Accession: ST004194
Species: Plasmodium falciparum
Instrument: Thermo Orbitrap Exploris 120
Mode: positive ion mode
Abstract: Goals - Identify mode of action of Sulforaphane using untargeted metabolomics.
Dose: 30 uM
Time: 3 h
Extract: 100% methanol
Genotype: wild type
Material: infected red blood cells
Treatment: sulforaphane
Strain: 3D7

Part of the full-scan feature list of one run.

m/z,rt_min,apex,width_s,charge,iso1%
75.613,0.08,9.8e5,12,-,-
168.069,0.08,5.9e5,4,-,-
154.990,0.08,5.6e5,4,-,-
104.107,0.08,4.2e5,5,-,-
679.542,0.11,2.9e5,5,-,-
233.915,0.14,4.6e5,14,-,-
235.913,0.17,3.7e5,13,-,-
81.045,0.19,2.2e6,9,-,-
340.246,0.26,4.7e5,46,-,-
154.990,0.26,2.7e5,5,-,-
162.149,0.31,1.8e6,10,-,-
144.982,0.31,1.7e6,7,-,-
162.149,0.39,2.3e6,5,-,-
75.613,0.40,9.8e5,26,-,-
679.473,0.42,2.8e5,6,-,-
162.149,0.49,2.4e6,11,-,-
144.982,0.49,1.8e6,7,-,-
227.169,0.60,2.8e5,11,-,-
74.096,0.62,5.9e5,20,-,-
104.107,0.65,3.7e5,4,-,-
90.091,0.69,1.4e6,33,-,-
171.113,0.71,1.3e6,18,-,-
679.473,0.72,2.8e5,6,1,52
75.502,0.77,2.4e6,8,-,-
227.168,0.77,3.4e5,17,-,-
144.982,0.83,1.8e6,4,-,-
171.113,0.83,1.3e6,9,-,-
227.169,0.89,3.3e5,19,-,-
75.613,0.91,9.5e5,18,-,-
679.542,0.91,3.1e5,22,-,-
166.089,0.94,2.8e5,12,-,-
171.113,0.98,1.4e6,4,-,-
144.982,1.07,1.8e6,16,-,-
88.076,1.07,8.9e5,50,-,-
90.091,1.09,1.5e6,13,-,-
171.113,1.12,1.4e6,10,-,-
144.982,1.18,1.5e6,6,-,-
75.613,1.18,9.5e5,8,-,-
88.076,1.18,8.8e5,20,-,-
90.091,1.21,1.3e6,7,-,-
